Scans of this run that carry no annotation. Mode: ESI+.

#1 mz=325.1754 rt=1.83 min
(123.0539,2)
(129.0245,2)
(148.0512,3)
(149.0550,3)
(149.1095,2)
(152.0732,2)
(161.0677,2)
(163.0780,2)
(175.0748,4)
(179.0131,2)
(189.1030,12)
(195.0969,2)
(204.0349,3)
(204.1191,2)
(206.0825,2)
(207.1115,25)
(221.1008,3)
(222.0323,3)
(229.1483,2)
(235.0587,2)
(237.0574,14)
(238.0589,3)
(253.0786,2)
(264.1608,2)
(280.0229,3)
(280.1703,5)
(283.0214,2)
(285.0682,3)
(289.0864,3)
(300.1591,2)
(305.1287,2)
(309.1929,3)
(322.0307,2)
(323.1409,3)
(323.1868,4)
(325.1753,100)

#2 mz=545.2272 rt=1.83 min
(130.0677,5)
(154.0661,5)
(158.0973,36)
(159.0907,7)
(167.0720,5)
(167.0967,6)
(168.0793,23)
(185.1030,8)
(186.0777,4)
(188.0706,6)
(207.0786,4)
(214.0870,23)
(230.0998,7)
(231.1129,100)
(232.1129,21)
(233.0699,8)
(237.0522,6)
(264.9732,5)
(265.0833,4)
(267.1060,5)
(268.0758,7)
(285.0753,6)
(319.1068,6)
(322.1280,4)
(337.1033,78)
(338.1087,18)
(339.1043,5)
(355.0911,5)
(370.0493,4)
(383.0822,5)
(387.0927,5)
(420.1144,5)
(427.2564,5)
(439.2926,5)
(498.5032,7)
(507.4179,6)

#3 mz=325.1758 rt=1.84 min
(137.0011,2)
(141.0238,2)
(150.9730,1)
(157.0754,2)
(176.0712,5)
(180.0774,2)
(189.0601,3)
(189.1003,3)
(190.0838,2)
(195.1044,2)
(197.0831,2)
(201.0454,2)
(202.0874,2)
(205.0859,3)
(207.1127,28)
(219.0966,2)
(221.1092,2)
(226.1237,2)
(229.1192,2)
(234.1162,2)
(237.0547,9)
(239.0735,2)
(246.1210,2)
(247.1113,2)
(263.0795,2)
(267.1419,2)
(271.1411,2)
(280.0981,2)
(280.1635,2)
(285.0568,2)
(294.0898,2)
(305.1459,2)
(307.1163,4)
(312.0795,2)
(323.1534,3)
(325.1761,100)

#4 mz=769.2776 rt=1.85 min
(144.1811,12)
(152.9954,7)
(158.0293,6)
(179.0156,6)
(181.0842,16)
(182.0897,7)
(194.0293,6)
(196.0542,8)
(206.0998,8)
(219.0707,8)
(221.0784,7)
(222.1104,9)
(225.0620,14)
(232.0313,6)
(234.1170,5)
(237.0578,48)
(248.0784,7)
(260.8511,6)
(314.1032,19)
(325.9755,10)
(326.1033,21)
(358.1126,5)
(365.0316,7)
(366.1335,6)
(385.1437,100)
(386.1403,12)
(387.1069,5)
(387.1564,14)
(413.0790,5)
(441.0991,15)
(445.8742,6)
(518.6035,5)
(528.1133,8)
(682.0752,7)
(737.2264,7)
(758.6769,6)

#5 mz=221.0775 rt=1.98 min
(93.0683,8)
(105.0341,9)
(117.0563,7)
(123.1172,7)
(129.1028,6)
(139.1137,8)
(152.1226,8)
(167.1062,8)
(177.0410,11)
(178.9517,7)
(179.0329,7)
(180.0596,6)
(185.1156,5)
(187.0542,6)
(188.0552,10)
(195.0624,8)
(195.0813,10)
(203.0719,6)
(203.1231,8)
(215.0156,9)
(219.0572,8)
(219.0891,6)
(221.0755,100)

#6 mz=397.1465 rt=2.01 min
(130.0642,6)
(132.0028,7)
(134.0240,8)
(147.0928,6)
(158.0777,8)
(159.0715,11)
(165.0873,7)
(167.0738,7)
(179.0132,7)
(197.1298,8)
(209.0512,9)
(209.0850,7)
(215.0189,8)
(221.0574,8)
(235.1025,8)
(237.0239,7)
(237.0558,8)
(238.0590,6)
(250.1055,7)
(273.0580,7)
(284.0916,7)
(284.1387,9)
(293.1972,7)
(297.1584,8)
(299.1250,8)
(328.1078,7)
(334.1193,9)
(341.1347,8)
(351.1195,7)
(355.1127,7)
(363.1363,9)
(367.0038,12)
(378.1594,7)
(389.0859,7)
(395.1686,10)
(397.1472,100)

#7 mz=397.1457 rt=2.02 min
(81.0685,8)
(84.0857,11)
(111.0425,10)
(127.0383,8)
(127.0770,8)
(135.0927,8)
(143.1227,7)
(155.1163,8)
(177.0718,7)
(179.0798,13)
(181.0868,16)
(194.0402,13)
(195.0178,8)
(197.0981,9)
(201.0396,9)
(201.2518,10)
(203.0732,7)
(209.0730,25)
(217.1166,9)
(219.0747,8)
(225.0580,10)
(231.1194,9)
(233.1320,11)
(234.0843,22)
(235.0948,9)
(237.0555,15)
(243.0121,9)
(276.0593,8)
(295.1003,9)
(303.0660,8)
(361.0902,8)
(371.0760,9)
(373.2462,7)
(395.1756,17)
(395.2120,8)
(397.1463,100)

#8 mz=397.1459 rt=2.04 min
(79.9549,4)
(110.0665,4)
(118.0840,4)
(133.0565,5)
(136.1641,4)
(140.0804,5)
(148.0504,4)
(149.0619,5)
(162.0802,4)
(163.0798,5)
(167.0715,9)
(173.0591,4)
(181.0875,12)
(192.1058,4)
(205.0939,4)
(209.0709,7)
(215.0172,6)
(215.1351,4)
(217.1588,4)
(218.1477,4)
(227.1482,4)
(234.0856,15)
(235.0939,8)
(236.0984,4)
(246.0743,5)
(269.1554,4)
(278.1544,5)
(313.0915,4)
(313.1258,4)
(317.1262,6)
(377.1975,4)
(379.0996,4)
(394.2339,4)
(395.1502,5)
(395.2103,4)
(397.1445,100)

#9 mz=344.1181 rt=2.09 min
(86.1006,3)
(105.0318,16)
(106.0399,6)
(133.0843,4)
(139.0376,4)
(145.0593,3)
(163.0752,100)
(164.0760,4)
(177.0005,2)
(177.0869,4)
(179.0126,4)
(181.0557,4)
(181.0860,6)
(184.0522,3)
(185.0776,9)
(190.0597,4)
(191.0708,8)
(193.0293,5)
(194.0349,11)
(197.0829,4)
(205.0895,5)
(207.0129,3)
(208.0529,4)
(211.0810,3)
(237.0577,59)
(238.0589,9)
(239.0559,4)
(244.0638,3)
(259.0597,3)
(268.1031,3)
(278.0983,3)
(291.0329,4)
(326.1078,13)
(327.1976,5)
(329.1161,3)
(342.1750,3)

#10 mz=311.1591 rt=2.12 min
(101.0626,8)
(107.0510,5)
(130.8454,5)
(134.0557,5)
(140.1100,5)
(146.0911,5)
(147.0957,5)
(149.0599,7)
(158.1203,5)
(162.0599,6)
(163.0733,8)
(165.0321,4)
(193.0435,9)
(193.0979,15)
(199.0065,4)
(200.0225,5)
(209.1235,10)
(210.1236,8)
(211.1038,18)
(221.9670,6)
(234.9841,7)
(237.0964,4)
(238.0751,7)
(241.1442,4)
(252.0653,5)
(253.0154,5)
(253.1045,5)
(257.0168,10)
(274.1200,5)
(288.1620,5)
(293.1562,8)
(294.0883,5)
(295.1802,5)
(309.1461,22)
(309.1789,55)
(311.1607,100)

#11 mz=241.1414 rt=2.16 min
(83.0516,9)
(85.0650,7)
(86.0950,9)
(93.0696,6)
(95.0816,6)
(105.0341,13)
(112.0719,8)
(125.0562,12)
(132.1027,6)
(142.0305,7)
(148.0999,9)
(151.9357,5)
(159.0792,6)
(161.0611,7)
(162.0535,6)
(165.0171,7)
(165.0912,13)
(168.9818,5)
(181.0457,5)
(184.0507,8)
(195.0923,5)
(196.0910,6)
(196.9558,5)
(197.0910,6)
(197.1118,5)
(198.0454,5)
(198.0640,9)
(207.1338,6)
(211.0357,7)
(212.1295,7)
(217.0907,6)
(223.0912,9)
(223.1108,7)
(224.0938,5)
(239.0935,8)
(241.1396,100)

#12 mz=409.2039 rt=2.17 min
(110.0647,4)
(113.0718,2)
(116.0693,2)
(124.0457,3)
(137.8520,2)
(138.0677,2)
(144.0354,3)
(154.0840,2)
(154.1237,2)
(156.0509,2)
(167.0684,3)
(177.0038,2)
(195.0997,2)
(197.1183,3)
(200.1018,2)
(219.0530,2)
(225.1126,3)
(227.0940,2)
(231.0316,3)
(237.0838,3)
(292.0922,3)
(292.1172,3)
(296.0809,3)
(298.0545,3)
(319.1255,5)
(371.9307,3)
(373.2331,2)
(389.1846,2)
(391.1867,13)
(392.1925,5)
(394.1150,2)
(407.0412,3)
(407.1625,5)
(407.1901,4)
(407.2319,4)
(409.2028,100)

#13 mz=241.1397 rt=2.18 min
(123.1156,4)
(125.0264,4)
(125.0936,7)
(126.0516,4)
(131.0866,5)
(133.0955,6)
(135.1032,5)
(137.0814,4)
(139.0800,3)
(143.0663,5)
(149.0534,5)
(153.0920,4)
(174.0865,4)
(180.0661,4)
(181.0759,5)
(181.1321,4)
(194.1037,5)
(196.1077,4)
(197.0889,5)
(204.0019,4)
(205.0891,4)
(205.1154,3)
(205.2526,4)
(212.0960,9)
(213.0293,4)
(221.1321,4)
(222.0275,4)
(223.1100,7)
(224.1037,4)
(224.1394,5)
(225.1153,5)
(225.1550,5)
(229.0908,5)
(239.1523,5)
(239.1861,7)
(241.1419,100)

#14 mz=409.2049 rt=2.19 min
(104.1087,4)
(144.8161,3)
(148.0527,3)
(184.0666,3)
(196.0849,3)
(204.0799,3)
(207.0526,3)
(210.1197,3)
(227.1325,4)
(228.0993,5)
(233.0434,3)
(234.0929,6)
(236.1111,4)
(241.1413,5)
(245.0637,3)
(251.1295,3)
(258.1174,4)
(261.0656,3)
(263.0874,3)
(266.0595,3)
(273.0946,3)
(295.1454,3)
(305.1546,3)
(315.0685,3)
(322.2006,3)
(324.0423,5)
(337.1574,5)
(375.0840,3)
(387.1526,4)
(389.1348,3)
(391.1467,7)
(391.1909,28)
(392.1759,3)
(407.1520,3)
(407.1860,6)
(409.2035,100)

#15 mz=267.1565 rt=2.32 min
(99.0450,5)
(117.0182,7)
(125.0979,4)
(127.1105,4)
(128.0576,4)
(131.0590,5)
(139.0403,4)
(159.0449,4)
(166.0295,4)
(170.0720,4)
(175.0306,5)
(180.0025,3)
(189.0642,4)
(189.1255,3)
(193.0865,4)
(197.0116,5)
(205.1018,3)
(205.1357,3)
(206.0452,4)
(207.1145,7)
(209.1155,5)
(210.1238,4)
(215.0210,6)
(221.1693,7)
(222.1211,4)
(229.0664,5)
(230.9232,4)
(232.1001,3)
(236.1178,4)
(242.0434,3)
(242.8818,4)
(249.1132,37)
(250.1131,8)
(251.1564,3)
(258.0610,3)
(267.1548,100)

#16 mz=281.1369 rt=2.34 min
(92.0480,5)
(96.0482,5)
(98.0676,6)
(122.0598,6)
(124.0855,5)
(136.9171,4)
(137.0619,5)
(140.0793,5)
(149.0619,6)
(151.0721,7)
(156.0125,5)
(158.9963,4)
(159.1138,5)
(164.9841,4)
(167.0748,5)
(183.0805,5)
(193.0597,6)
(196.0521,5)
(197.0122,5)
(201.1229,5)
(204.0456,5)
(208.1127,4)
(210.1198,5)
(211.0795,4)
(217.1246,11)
(220.1067,7)
(235.1391,4)
(238.1333,5)
(261.0680,7)
(261.2655,5)
(263.0787,10)
(264.1208,4)
(265.0387,5)
(265.1414,20)
(279.1284,5)
(281.1343,100)

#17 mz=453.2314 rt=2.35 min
(95.0480,4)
(107.0472,4)
(112.0775,4)
(118.0887,3)
(151.0381,4)
(160.0549,4)
(167.0736,4)
(171.1219,3)
(172.1083,5)
(176.0583,4)
(185.1114,4)
(195.1229,4)
(197.0108,3)
(210.0528,4)
(223.0903,4)
(227.0699,4)
(235.1173,4)
(249.1604,4)
(254.0554,4)
(256.0935,4)
(260.0594,3)
(266.1295,4)
(293.0989,8)
(295.0747,5)
(304.1015,5)
(312.0989,4)
(340.1176,4)
(362.1075,4)
(415.2178,4)
(422.1588,5)
(430.2172,4)
(435.2178,15)
(436.1473,5)
(436.2237,8)
(451.2166,10)
(453.2321,100)

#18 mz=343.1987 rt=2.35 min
(84.0821,12)
(105.0336,34)
(118.1024,4)
(123.1185,5)
(130.0828,4)
(136.0822,6)
(143.0938,6)
(145.0485,11)
(149.0916,4)
(153.0386,4)
(153.0571,4)
(163.0430,6)
(163.0755,100)
(164.0782,17)
(165.0668,4)
(181.0471,13)
(182.0527,8)
(189.0546,5)
(190.0471,4)
(202.1067,43)
(203.1109,5)
(205.0652,6)
(207.0830,4)
(211.0690,4)
(218.0800,4)
(235.0772,5)
(243.1452,15)
(263.0707,16)
(263.1051,4)
(264.0724,4)
(281.0848,18)
(309.0732,10)
(326.1546,6)
(326.2028,4)
(332.0963,4)
(343.1970,39)

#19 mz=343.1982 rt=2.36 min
(81.0709,4)
(84.0441,4)
(105.0342,12)
(106.0370,6)
(121.1065,3)
(123.1159,4)
(124.0738,3)
(137.0602,3)
(145.0243,3)
(145.0502,3)
(146.0380,4)
(163.0747,100)
(164.0802,15)
(181.0505,21)
(181.1200,3)
(182.0686,3)
(186.1555,5)
(199.0594,4)
(202.1089,12)
(223.1270,3)
(235.0663,3)
(243.1472,7)
(253.0827,5)
(263.0690,9)
(279.0654,5)
(281.0832,14)
(282.0853,4)
(283.0851,3)
(297.1216,3)
(299.0797,3)
(300.0931,3)
(312.0854,3)
(323.0733,4)
(327.0901,6)
(341.1922,6)
(343.1988,16)

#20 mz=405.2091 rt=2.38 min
(79.0566,7)
(98.0850,8)
(105.0335,7)
(123.0876,8)
(131.0417,6)
(135.1046,7)
(137.0561,7)
(141.0742,6)
(149.0612,11)
(160.9884,7)
(163.0731,11)
(173.1273,6)
(181.0580,9)
(183.0420,7)
(195.1020,9)
(201.0858,6)
(218.1192,11)
(230.0095,7)
(241.1234,10)
(249.0664,9)
(268.0847,10)
(270.0909,6)
(290.0850,7)
(297.0776,7)
(299.1664,10)
(300.2015,7)
(311.1223,7)
(317.6651,8)
(347.1671,41)
(350.1194,11)
(371.0947,8)
(385.1928,7)
(389.1769,6)
(403.1809,8)
(403.2080,11)
(405.2086,100)

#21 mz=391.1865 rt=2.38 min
(104.0686,4)
(112.0030,4)
(115.1061,4)
(129.0677,5)
(133.0833,5)
(151.0349,5)
(159.0484,5)
(163.0301,4)
(165.0639,5)
(173.0543,5)
(177.0855,11)
(179.0743,5)
(187.1534,5)
(189.0878,5)
(197.0834,7)
(199.1264,4)
(206.0874,5)
(209.0761,5)
(210.0741,5)
(211.0798,5)
(227.1225,9)
(231.0932,5)
(245.1303,6)
(246.1395,7)
(266.1327,5)
(268.0731,5)
(271.1000,5)
(273.1273,9)
(273.8324,5)
(291.1503,8)
(318.1229,5)
(332.1338,7)
(357.0533,5)
(389.1961,5)
(389.6614,6)
(391.1858,100)

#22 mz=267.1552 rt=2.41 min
(96.0460,41)
(100.0498,58)
(117.0704,44)
(117.0890,37)
(125.0585,69)
(137.1387,47)
(144.0783,39)
(146.0902,32)
(152.0139,41)
(155.0691,32)
(155.2015,37)
(157.0771,32)
(164.0786,71)
(165.1250,44)
(167.1047,37)
(170.0572,32)
(171.0916,54)
(179.9950,41)
(194.9986,41)
(195.0313,36)
(196.0981,32)
(196.9816,41)
(201.0398,42)
(209.1172,100)
(210.0850,44)
(215.0161,32)
(227.0594,36)
(228.0661,42)
(233.1475,41)
(239.0860,51)
(243.9664,32)
(249.1523,64)
(250.1342,36)
(257.0681,53)
(257.1130,51)

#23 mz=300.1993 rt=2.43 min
(85.0665,7)
(87.0782,5)
(95.0892,5)
(100.1306,6)
(102.0905,28)
(113.0978,5)
(115.0369,5)
(116.0726,9)
(137.0547,5)
(149.0944,8)
(163.0747,7)
(183.0211,5)
(187.0425,5)
(193.1395,76)
(194.1255,5)
(194.1494,5)
(197.0108,6)
(200.1567,8)
(202.1060,28)
(203.1075,6)
(204.1090,6)
(205.1232,5)
(215.1044,5)
(215.1265,5)
(216.1221,9)
(219.1425,5)
(225.0970,12)
(231.0841,5)
(241.0315,9)
(241.1415,5)
(253.0857,5)
(255.1419,6)
(263.0855,5)
(263.7069,5)
(275.1699,5)
(300.1997,100)

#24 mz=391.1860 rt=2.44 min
(107.0535,7)
(123.0467,7)
(127.0421,7)
(129.0650,8)
(137.0565,10)
(140.1118,6)
(172.0976,8)
(173.0705,6)
(176.0545,8)
(188.0703,8)
(193.0818,7)
(197.0855,10)
(198.0854,6)
(203.0325,6)
(207.0659,6)
(227.1282,8)
(237.0968,6)
(243.0937,7)
(253.1098,7)
(260.0856,6)
(271.1152,9)
(273.1217,37)
(276.1013,7)
(278.1406,6)
(281.0775,8)
(291.1337,11)
(303.0896,6)
(304.0900,6)
(311.8397,7)
(313.1268,7)
(357.0915,8)
(360.1549,11)
(368.0674,8)
(387.6924,7)
(389.1939,7)
(391.1888,100)

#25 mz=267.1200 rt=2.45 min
(82.0630,2)
(84.0803,3)
(95.0823,1)
(96.0322,2)
(102.9741,1)
(109.0656,2)
(111.0823,1)
(120.0686,2)
(125.0766,1)
(134.0947,2)
(145.0950,2)
(149.1074,1)
(151.0269,1)
(173.0902,1)
(174.0662,1)
(179.1202,1)
(190.0881,1)
(191.1186,2)
(194.0835,1)
(194.7858,2)
(197.0127,1)
(201.0035,1)
(213.0971,2)
(222.1334,1)
(223.0316,1)
(231.1189,2)
(241.1307,2)
(243.0895,2)
(245.0828,2)
(248.0938,1)
(249.1122,6)
(249.1451,7)
(250.1478,3)
(251.1777,2)
(265.1546,3)
(267.1200,100)

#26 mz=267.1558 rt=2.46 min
(94.0250,2)
(98.0955,2)
(100.0464,2)
(116.0510,3)
(121.0688,2)
(123.0502,2)
(124.0516,2)
(131.9727,2)
(153.1366,3)
(159.0863,4)
(160.0525,2)
(162.0563,4)
(163.1100,2)
(177.0509,2)
(178.1314,2)
(181.1360,3)
(191.1140,2)
(193.0746,2)
(197.0130,3)
(198.1125,2)
(209.1178,2)
(215.1166,2)
(220.1039,3)
(220.1360,2)
(221.1624,2)
(223.1452,3)
(225.0619,2)
(231.0951,2)
(245.0251,2)
(248.1476,2)
(249.0563,2)
(249.1139,5)
(249.1410,3)
(251.1710,3)
(263.0574,3)
(267.1561,100)

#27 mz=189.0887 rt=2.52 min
(107.0788,10)
(110.0721,8)
(118.9329,6)
(138.0906,8)
(139.0181,5)
(139.0546,6)
(143.1046,12)
(148.0703,6)
(155.0336,11)
(168.0925,12)
(170.1502,9)
(172.1374,9)
(178.9896,6)
(189.0861,100)

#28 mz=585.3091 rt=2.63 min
(80.9797,6)
(125.0524,5)
(151.0397,6)
(196.0616,5)
(200.1110,5)
(217.0887,7)
(231.9992,5)
(251.1334,6)
(257.0867,7)
(267.1585,14)
(268.1618,17)
(269.1762,7)
(275.0800,6)
(282.1422,5)
(297.2349,5)
(326.1540,5)
(337.1012,13)
(338.1031,12)
(347.1564,7)
(360.1132,5)
(365.1453,7)
(367.1588,6)
(371.1356,9)
(394.1154,5)
(401.4671,5)
(417.1440,5)
(427.1881,8)
(432.1691,5)
(436.1277,5)
(541.2592,6)
(567.2983,31)
(568.3041,19)
(569.3071,9)
(583.1806,9)
(583.3137,6)
(585.3115,100)

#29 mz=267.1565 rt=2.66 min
(84.0799,2)
(85.0303,3)
(95.0507,2)
(98.9778,2)
(99.0731,2)
(102.0931,2)
(105.0289,2)
(110.1028,2)
(119.0863,3)
(124.0095,3)
(125.0690,3)
(127.0732,4)
(139.1059,2)
(140.0594,3)
(147.0076,2)
(150.0643,3)
(156.0779,2)
(158.0825,3)
(162.0957,3)
(163.0990,2)
(165.1075,3)
(169.0165,2)
(170.0669,3)
(171.0358,2)
(188.0789,2)
(192.1091,2)
(207.0393,2)
(208.1222,3)
(215.0227,4)
(221.0858,3)
(225.0724,4)
(236.0999,3)
(249.1479,4)
(250.0538,5)
(265.1410,5)
(267.1560,100)

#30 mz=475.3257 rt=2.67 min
(124.0739,3)
(136.9741,2)
(145.0472,3)
(166.0510,3)
(167.0727,2)
(191.0866,2)
(197.0432,2)
(202.0742,2)
(219.0092,3)
(233.0586,3)
(233.0780,5)
(234.1120,2)
(249.0734,3)
(250.0639,3)
(258.0813,4)
(263.0573,3)
(264.0173,2)
(279.1302,2)
(281.1000,2)
(299.0863,3)
(316.1521,2)
(351.0227,3)
(354.1740,3)
(362.6622,3)
(364.0224,3)
(388.1876,4)
(395.1477,3)
(429.1696,3)
(450.2064,3)
(455.1384,2)
(455.1971,4)
(460.3033,6)
(461.3165,3)
(472.2681,3)
(473.1875,3)
(475.3238,100)

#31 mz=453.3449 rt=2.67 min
(114.1350,8)
(151.0712,7)
(153.0936,7)
(156.0772,8)
(164.0827,9)
(178.9907,7)
(181.0495,71)
(182.0138,7)
(182.0536,11)
(209.0819,7)
(209.1625,12)
(210.1649,11)
(219.0206,6)
(226.1906,7)
(227.0702,7)
(227.0942,11)
(227.1744,11)
(243.1213,7)
(248.0914,9)
(248.1199,7)
(267.1599,10)
(270.1417,7)
(277.0756,8)
(291.1598,7)
(297.6745,8)
(327.1336,9)
(339.2220,6)
(340.2613,8)
(343.1010,14)
(364.1210,7)
(435.3346,22)
(435.6983,9)
(436.3376,10)
(437.2617,6)
(451.1790,8)
(453.3452,100)

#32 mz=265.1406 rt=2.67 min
(79.0542,4)
(102.9749,3)
(105.0268,5)
(111.0655,3)
(131.0342,5)
(139.0340,3)
(139.1011,4)
(151.0867,3)
(166.0249,4)
(172.1347,3)
(172.9468,4)
(174.0690,3)
(174.9670,4)
(177.0482,3)
(181.0453,3)
(182.0505,3)
(183.1492,3)
(185.0977,4)
(189.0930,7)
(189.1395,4)
(192.0756,5)
(192.1088,3)
(197.0185,3)
(201.0437,4)
(201.0940,4)
(208.1754,4)
(210.1149,4)
(212.0714,4)
(218.1266,5)
(219.0981,4)
(233.0673,4)
(234.0787,4)
(236.1400,4)
(239.0091,3)
(241.0393,4)
(265.1424,100)

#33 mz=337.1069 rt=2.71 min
(88.8945,1)
(98.9739,1)
(105.0324,1)
(116.9847,1)
(128.9803,1)
(137.0609,1)
(145.0644,1)
(159.0741,1)
(167.0673,2)
(170.0714,1)
(181.0832,1)
(183.0506,1)
(184.0984,1)
(186.0229,1)
(189.0048,1)
(193.0359,1)
(206.0863,1)
(207.0120,1)
(216.0580,1)
(231.0984,1)
(248.0508,1)
(249.1112,2)
(254.0142,1)
(257.0932,1)
(272.0309,1)
(281.0821,1)
(285.0973,1)
(296.0929,1)
(300.0480,1)
(305.0961,13)
(306.0970,2)
(307.0910,1)
(314.1010,4)
(335.1497,1)
(335.1825,1)
(337.1041,100)

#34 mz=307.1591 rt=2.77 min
(80.9467,18)
(95.0837,16)
(110.0340,16)
(112.0871,15)
(115.0720,19)
(122.0286,19)
(124.1253,16)
(126.0893,22)
(138.0901,40)
(162.0903,18)
(164.0679,100)
(175.0751,25)
(180.1021,15)
(181.0502,31)
(181.0867,16)
(182.0767,40)
(187.0764,19)
(187.9344,19)
(189.1405,15)
(191.0655,20)
(192.0734,33)
(193.1548,17)
(203.0307,15)
(211.1772,15)
(245.0657,16)
(261.0143,16)
(261.0664,25)
(261.1240,20)
(271.0781,20)
(271.1935,16)
(289.1408,22)
(290.0760,16)
(291.1942,36)
(297.0917,16)
(303.0613,18)
(305.1569,24)

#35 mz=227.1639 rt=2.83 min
(81.0701,2)
(85.0643,5)
(97.0638,4)
(99.0451,12)
(99.0793,3)
(105.0307,2)
(105.0655,3)
(107.0852,5)
(109.1009,57)
(111.0811,4)
(121.1003,4)
(123.0800,20)
(123.1148,3)
(124.0814,3)
(125.0967,13)
(127.0742,8)
(127.1112,79)
(128.1166,4)
(133.1002,8)
(135.0796,4)
(139.1104,3)
(149.0970,2)
(149.1333,23)
(151.1106,29)
(152.1162,3)
(153.0892,6)
(167.1416,14)
(169.1242,12)
(173.1337,6)
(191.1431,22)
(192.1450,4)
(204.0507,3)
(209.1149,4)
(209.1537,100)
(210.1573,18)
(227.1654,62)

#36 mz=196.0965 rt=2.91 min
(83.0873,7)
(89.0592,5)
(91.0524,5)
(95.0928,7)
(99.0807,4)
(100.9831,4)
(102.9721,6)
(119.0819,8)
(123.0474,4)
(124.9893,7)
(125.0627,5)
(133.0867,5)
(133.1009,9)
(136.0770,7)
(137.0804,11)
(141.0443,5)
(142.9980,3)
(149.0957,10)
(151.0339,6)
(154.0624,9)
(163.0721,5)
(164.9660,6)
(167.1144,8)
(172.0729,5)
(178.0783,4)
(179.1026,4)
(184.0925,11)
(185.0451,5)
(189.7931,9)
(193.0384,6)
(193.0716,5)
(196.0983,100)

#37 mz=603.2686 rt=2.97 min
(165.0252,1)
(167.0678,2)
(171.0339,3)
(181.0500,3)
(196.0979,1)
(205.0907,2)
(209.0486,4)
(217.0882,2)
(227.0597,14)
(228.0632,2)
(244.9959,1)
(245.0698,37)
(246.0763,3)
(247.0803,1)
(263.0807,32)
(264.0824,4)
(267.1497,2)
(281.0864,3)
(301.1450,1)
(305.1256,2)
(337.1024,3)
(339.9865,2)
(343.1132,1)
(365.1358,4)
(379.1443,2)
(381.2312,1)
(415.1640,100)
(416.1290,2)
(416.1689,19)
(417.1817,3)
(431.1300,1)
(433.1703,8)
(434.1790,2)
(465.6644,1)
(468.1666,1)
(478.1949,1)

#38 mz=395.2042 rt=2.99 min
(105.0336,4)
(121.0583,3)
(122.0750,5)
(126.0942,9)
(147.1134,3)
(148.1115,3)
(167.0634,3)
(168.8097,3)
(177.1081,4)
(184.0459,4)
(188.0697,5)
(207.1036,3)
(209.1145,5)
(213.1117,3)
(213.1778,5)
(216.0819,3)
(233.0801,3)
(258.0987,3)
(263.0858,5)
(268.1409,3)
(271.1502,4)
(272.1279,18)
(291.1317,4)
(294.1142,5)
(297.1028,3)
(306.1665,5)
(307.2055,3)
(334.8010,3)
(340.1261,4)
(375.2863,4)
(376.1010,4)
(380.1644,4)
(393.1815,4)
(393.2174,8)
(393.2426,7)
(395.2059,100)

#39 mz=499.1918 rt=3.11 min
(107.0490,85)
(109.0967,61)
(125.0992,56)
(135.0815,56)
(150.0568,54)
(177.1168,56)
(190.0992,63)
(191.0692,56)
(205.0828,63)
(222.1593,61)
(224.1315,53)
(229.1024,54)
(233.0713,97)
(234.1058,68)
(253.1158,56)
(287.1371,70)
(301.1248,56)
(303.0261,54)
(305.0208,83)
(317.1645,54)
(323.1489,59)
(334.7241,59)
(337.1007,54)
(363.1239,86)
(391.7509,58)
(416.1589,66)
(428.2979,59)
(436.6629,54)
(445.3261,56)
(455.2351,54)
(466.2369,58)
(478.3384,63)
(481.2611,54)
(482.3158,61)
(484.2164,58)
(497.2722,100)

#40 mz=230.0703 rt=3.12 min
(95.0484,3)
(100.9908,1)
(104.9965,1)
(105.0330,51)
(106.0359,7)
(145.0197,2)
(145.8469,1)
(149.0586,13)
(150.0625,19)
(151.0654,1)
(160.9914,7)
(163.0285,6)
(164.0332,1)
(179.0016,16)
(180.0005,1)
(181.0388,6)
(182.0140,1)
(197.0127,18)
(198.0170,5)
(207.0532,6)
(211.0960,1)
(212.0996,4)
(213.1172,1)
(215.0222,28)
(215.8435,1)
(216.0270,2)
(217.0296,1)
(217.0572,1)
(223.0291,1)
(225.0626,7)
(230.0703,100)

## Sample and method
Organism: Homo sapiens
Mass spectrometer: maXis
Material: feces
Data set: Danone fermentation study
MassIVE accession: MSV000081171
